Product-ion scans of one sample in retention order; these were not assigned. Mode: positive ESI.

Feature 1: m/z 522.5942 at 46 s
Peak m/z: 177.116; 237.127; 259.064; 263.052; 267.086; 270.313; 273.086; 299.347; 321.938; 341.239; 342.226; 359.256; 421.178; 422.191; 451.715; 483.261; 507.273; 507.524; 520.586; 522.597
intensity: 26; 55; 27; 27; 42; 36; 38; 24; 26; 44; 46; 39; 36; 35; 13; 19; 28; 42; 24; 999

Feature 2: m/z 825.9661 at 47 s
Peak m/z: 230.928; 243.893; 245.899; 247.883; 250.011; 265.906; 277.898; 306.911; 315.889; 317.936; 337.900; 347.935; 356.906; 375.917; 449.894; 467.854; 541.098; 563.921; 581.931; 582.914; 583.944; 667.311; 671.956; 674.965; 675.971; 683.606; 693.842; 693.961; 695.922; 730.728; 739.098; 825.964
intensity: 54; 57; 91; 27; 45; 79; 74; 50; 83; 85; 50; 67; 71; 51; 56; 51; 57; 89; 53; 27; 50; 26; 63; 20; 74; 30; 82; 165; 77; 48; 39; 999

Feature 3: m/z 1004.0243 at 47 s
Peak m/z: 654.810; 918.577; 938.671; 943.681; 943.854; 943.989; 944.992
intensity: 54; 45; 71; 71; 97; 999; 254

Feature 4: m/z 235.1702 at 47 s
Peak m/z: 167.013; 179.107; 217.057; 235.172
intensity: 51; 401; 159; 999

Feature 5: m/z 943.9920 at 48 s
Peak m/z: 364.853; 520.657; 520.875; 677.995; 874.038; 943.996
intensity: 67; 62; 45; 44; 69; 999

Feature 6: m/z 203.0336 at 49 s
Peak m/z: 162.958; 163.006; 184.965; 203.033
intensity: 95; 106; 46; 999

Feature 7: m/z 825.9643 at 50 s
Peak m/z: 245.905; 246.886; 254.918; 258.970; 261.866; 261.910; 263.899; 264.886; 265.896; 266.889; 276.172; 320.914; 335.907; 337.882; 349.955; 356.875; 357.895; 393.912; 427.936; 439.951; 447.947; 449.904; 451.900; 467.919; 489.949; 543.927; 561.922; 561.959; 564.945; 583.901; 583.937; 693.876; 693.960; 711.963; 823.026; 825.969
intensity: 82; 66; 75; 72; 95; 52; 137; 50; 46; 122; 42; 45; 60; 49; 62; 68; 36; 46; 62; 43; 92; 55; 62; 73; 56; 60; 60; 43; 70; 63; 53; 49; 78; 139; 53; 999

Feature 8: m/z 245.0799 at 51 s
Peak m/z: 97.026; 163.015; 203.032; 205.041; 245.081
intensity: 139; 34; 999; 76; 48

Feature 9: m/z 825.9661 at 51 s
Peak m/z: 175.985; 200.961; 236.959; 243.899; 244.874; 263.903; 264.023; 264.891; 265.902; 273.880; 291.942; 299.926; 300.936; 319.910; 337.892; 338.882; 355.909; 358.874; 360.919; 418.003; 419.914; 425.926; 469.837; 469.917; 568.084; 579.919; 581.930; 583.926; 693.962; 694.012; 695.156; 695.949; 711.950; 732.758; 783.931; 825.968
intensity: 68; 78; 50; 78; 50; 128; 62; 65; 65; 78; 51; 79; 56; 120; 59; 81; 56; 48; 59; 37; 56; 79; 59; 54; 96; 72; 90; 64; 51; 90; 53; 79; 56; 65; 45; 999

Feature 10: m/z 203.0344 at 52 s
Peak m/z: 109.066; 145.029; 181.016; 203.033
intensity: 98; 132; 80; 999

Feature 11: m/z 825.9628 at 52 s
Peak m/z: 229.872; 245.876; 245.897; 263.904; 265.898; 275.899; 299.907; 337.900; 339.898; 347.928; 355.904; 357.871; 358.885; 359.914; 375.903; 386.946; 403.011; 451.952; 459.956; 469.917; 471.918; 496.932; 503.953; 511.911; 561.924; 581.882; 581.942; 583.920; 611.979; 615.829; 666.798; 693.854; 789.979; 822.037; 823.019; 825.964
intensity: 48; 109; 68; 135; 52; 71; 65; 83; 74; 63; 74; 61; 44; 63; 57; 46; 44; 53; 52; 52; 44; 52; 57; 46; 45; 45; 75; 100; 53; 61; 55; 86; 94; 56; 55; 999

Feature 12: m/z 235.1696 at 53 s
Peak m/z: 179.111; 235.169
intensity: 266; 999

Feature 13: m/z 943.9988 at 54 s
Peak m/z: 338.242; 349.820; 424.466; 442.390; 551.607; 790.014; 791.011; 841.288; 879.192; 902.005; 940.990; 943.996
intensity: 34; 53; 88; 34; 50; 40; 45; 23; 41; 57; 70; 999

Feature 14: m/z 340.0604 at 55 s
Peak m/z: 249.103; 299.057; 299.164; 300.045; 325.203; 337.007; 337.977; 340.059
intensity: 199; 235; 203; 195; 119; 192; 43; 999

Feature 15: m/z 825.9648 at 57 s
Peak m/z: 192.929; 245.895; 246.911; 263.907; 299.932; 315.887; 333.906; 337.904; 346.933; 380.853; 391.923; 420.938; 451.947; 467.931; 469.938; 489.918; 579.951; 581.932; 650.664; 654.070; 685.004; 690.011; 693.938; 695.915; 713.980; 725.072; 784.913; 807.962; 825.966
intensity: 36; 28; 33; 64; 33; 26; 40; 43; 28; 41; 37; 48; 31; 35; 9; 35; 28; 55; 31; 29; 21; 30; 62; 38; 21; 9; 18; 25; 999

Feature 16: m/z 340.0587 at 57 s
Peak m/z: 238.013; 240.879; 301.053; 317.256; 323.291; 331.208; 340.057
intensity: 257; 222; 206; 43; 163; 187; 999

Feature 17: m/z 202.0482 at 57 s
Peak m/z: 89.021; 162.010; 177.983
intensity: 999; 820; 969

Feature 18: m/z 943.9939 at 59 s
Peak m/z: 241.893; 565.979; 654.733; 781.535; 789.752; 902.022; 921.996; 943.998
intensity: 64; 28; 62; 30; 44; 69; 35; 999

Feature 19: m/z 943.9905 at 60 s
Peak m/z: 358.875; 415.973; 625.889; 643.999; 657.966; 711.866; 784.121; 789.976; 844.332; 896.762; 901.901; 902.993; 910.734; 943.988
intensity: 40; 45; 44; 38; 52; 30; 31; 37; 37; 37; 18; 22; 30; 999

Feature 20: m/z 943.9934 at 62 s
Peak m/z: 472.815; 486.981; 565.968; 790.989; 830.874; 845.948; 931.648; 943.992
intensity: 18; 28; 52; 83; 24; 57; 18; 999

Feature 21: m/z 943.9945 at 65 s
Peak m/z: 305.052; 423.899; 563.977; 808.656; 843.032; 887.339; 902.005; 940.917; 943.991
intensity: 30; 56; 89; 60; 52; 100; 43; 41; 999

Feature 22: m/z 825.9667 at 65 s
Peak m/z: 228.910; 236.962; 243.902; 244.882; 245.895; 247.933; 263.888; 265.902; 309.969; 335.910; 337.902; 341.894; 353.918; 378.852; 415.995; 427.912; 451.958; 467.931; 477.971; 487.871; 489.896; 490.912; 526.977; 561.915; 566.954; 580.927; 581.940; 582.946; 631.620; 659.272; 693.944; 695.941; 698.698; 783.923; 805.817; 825.968
intensity: 38; 35; 60; 35; 56; 33; 43; 78; 27; 51; 48; 37; 58; 48; 28; 41; 51; 31; 46; 38; 36; 43; 44; 80; 31; 34; 131; 62; 41; 24; 44; 36; 24; 26; 48; 999

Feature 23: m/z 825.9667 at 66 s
Peak m/z: 183.912; 238.949; 245.890; 247.889; 248.891; 254.928; 263.904; 265.908; 272.947; 275.887; 358.892; 359.903; 364.907; 378.897; 429.917; 453.928; 469.936; 499.710; 579.943; 581.877; 581.947; 583.939; 657.971; 676.006; 693.931; 694.969; 695.936; 722.684; 747.008; 789.984; 790.038; 825.965
intensity: 54; 46; 14; 47; 53; 49; 32; 54; 47; 32; 95; 36; 46; 43; 47; 38; 70; 20; 47; 18; 90; 16; 43; 41; 76; 75; 55; 51; 42; 24; 34; 999

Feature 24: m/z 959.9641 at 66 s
Peak m/z: 122.968; 346.960; 453.949; 480.496; 504.748; 525.119; 623.946; 843.079; 856.538; 902.103; 957.978; 959.970
intensity: 76; 145; 145; 185; 153; 149; 185; 87; 91; 84; 149; 999

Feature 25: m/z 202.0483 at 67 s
Peak m/z: 116.016; 202.049
intensity: 136; 999

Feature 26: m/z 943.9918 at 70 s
Peak m/z: 295.181; 566.938; 647.096; 666.755; 682.718; 886.982; 901.993; 943.988
intensity: 20; 41; 26; 23; 37; 31; 22; 999

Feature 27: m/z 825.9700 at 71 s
Peak m/z: 215.120; 226.893; 238.952; 241.943; 243.900; 246.924; 247.888; 248.917; 250.921; 254.926; 272.935; 330.113; 359.892; 362.913; 409.940; 411.946; 441.944; 466.881; 468.908; 469.915; 472.853; 533.142; 543.968; 545.918; 561.926; 581.938; 582.944; 584.927; 644.021; 673.929; 693.944; 695.936; 696.983; 785.935; 790.010; 825.962
intensity: 51; 45; 43; 28; 42; 53; 26; 53; 35; 42; 45; 52; 34; 37; 21; 30; 35; 33; 41; 46; 41; 25; 24; 52; 64; 70; 35; 36; 20; 35; 105; 51; 21; 35; 28; 999

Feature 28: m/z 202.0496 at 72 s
Peak m/z: 101.052; 115.981; 183.024; 202.050
intensity: 116; 99; 105; 999

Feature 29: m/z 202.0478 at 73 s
Peak m/z: 134.016; 164.937; 177.976; 202.049
intensity: 110; 114; 95; 999

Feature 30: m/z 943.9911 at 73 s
Peak m/z: 322.920; 330.952; 442.687; 458.764; 565.967; 566.914; 601.939; 626.915; 637.983; 657.973; 789.921; 902.020; 903.001; 926.952; 940.982; 944.001
intensity: 45; 41; 34; 55; 55; 41; 32; 48; 49; 40; 43; 43; 56; 51; 62; 999

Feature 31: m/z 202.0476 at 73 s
Peak m/z: 125.002; 182.948; 202.050
intensity: 165; 122; 999

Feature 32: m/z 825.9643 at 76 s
Peak m/z: 238.933; 241.893; 243.902; 245.886; 247.895; 248.891; 263.889; 266.883; 271.156; 275.899; 290.900; 317.894; 321.926; 335.900; 337.906; 339.946; 352.972; 357.911; 360.884; 378.893; 465.958; 469.895; 559.941; 561.921; 570.554; 579.947; 581.922; 581.953; 583.915; 626.960; 693.891; 693.952; 694.935; 747.988; 822.048; 825.964
intensity: 40; 51; 60; 61; 42; 46; 66; 113; 48; 63; 42; 45; 72; 61; 34; 36; 79; 35; 36; 54; 46; 58; 43; 35; 34; 36; 54; 67; 54; 48; 50; 122; 37; 49; 36; 999

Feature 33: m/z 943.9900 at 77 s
Peak m/z: 203.062; 282.904; 308.852; 403.949; 413.914; 480.481; 566.964; 690.555; 741.667; 767.042; 787.247; 789.988; 902.009; 905.087; 943.993
intensity: 83; 52; 103; 48; 46; 77; 94; 99; 59; 92; 68; 33; 66; 97; 999

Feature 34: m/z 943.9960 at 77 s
Peak m/z: 145.911; 161.833; 291.214; 379.028; 397.029; 415.010; 621.002; 657.969; 757.713; 800.727; 816.751; 861.211; 901.953; 901.998; 940.989; 943.996
intensity: 28; 22; 61; 47; 58; 135; 35; 61; 33; 55; 27; 107; 27; 46; 71; 999

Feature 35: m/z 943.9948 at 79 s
Peak m/z: 232.893; 397.875; 436.142; 440.292; 443.989; 454.919; 456.381; 544.031; 622.794; 644.029; 790.006; 904.003; 925.447; 941.499; 943.992
intensity: 35; 39; 40; 28; 35; 29; 21; 50; 40; 39; 50; 48; 28; 83; 999

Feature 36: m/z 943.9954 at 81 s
Peak m/z: 181.071; 434.210; 451.152; 655.924; 793.151; 866.227; 931.706; 940.974; 942.001; 943.995
intensity: 14; 15; 44; 20; 38; 38; 22; 41; 52; 999

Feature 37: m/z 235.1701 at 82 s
Peak m/z: 163.074; 179.110; 219.136; 231.099
intensity: 999; 888; 793; 650

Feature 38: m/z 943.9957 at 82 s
Peak m/z: 277.953; 308.833; 420.860; 441.994; 465.732; 519.225; 584.956; 644.042; 703.873; 771.647; 943.998
intensity: 50; 80; 34; 27; 41; 43; 51; 56; 39; 25; 999

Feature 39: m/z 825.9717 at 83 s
Peak m/z: 155.978; 201.089; 228.915; 245.888; 247.904; 250.891; 252.932; 263.908; 264.881; 266.878; 299.928; 303.020; 320.918; 331.975; 337.896; 358.895; 359.903; 365.962; 429.932; 441.904; 449.900; 465.132; 469.924; 523.943; 527.410; 561.920; 579.950; 581.942; 583.958; 611.879; 695.930; 696.940; 785.899; 822.039; 823.007; 825.963
intensity: 42; 59; 51; 82; 42; 55; 62; 42; 40; 70; 65; 32; 43; 34; 97; 33; 35; 38; 63; 37; 45; 36; 140; 63; 40; 55; 33; 124; 50; 36; 65; 34; 45; 33; 51; 999

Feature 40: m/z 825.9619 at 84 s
Peak m/z: 198.937; 245.884; 247.900; 249.920; 254.928; 256.932; 261.907; 263.900; 266.889; 267.895; 279.046; 306.899; 316.881; 336.883; 357.845; 359.903; 395.849; 411.938; 429.908; 431.870; 431.944; 447.905; 469.909; 470.893; 470.929; 532.947; 579.943; 581.879; 581.915; 583.930; 595.135; 657.975; 693.942; 807.936; 822.023; 825.966
intensity: 74; 71; 97; 112; 57; 57; 66; 56; 80; 84; 76; 62; 49; 79; 54; 76; 53; 56; 120; 62; 66; 80; 77; 56; 54; 59; 69; 76; 74; 118; 56; 64; 199; 64; 53; 999

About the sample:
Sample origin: Staphylococcus aureus
Instrument: maXis
Extract: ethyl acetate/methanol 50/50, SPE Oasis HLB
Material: bacterial isolate extract
Clinical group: atopic dermatitis
Dataset: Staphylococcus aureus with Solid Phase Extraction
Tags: metabolomics, LC-MS
Accession: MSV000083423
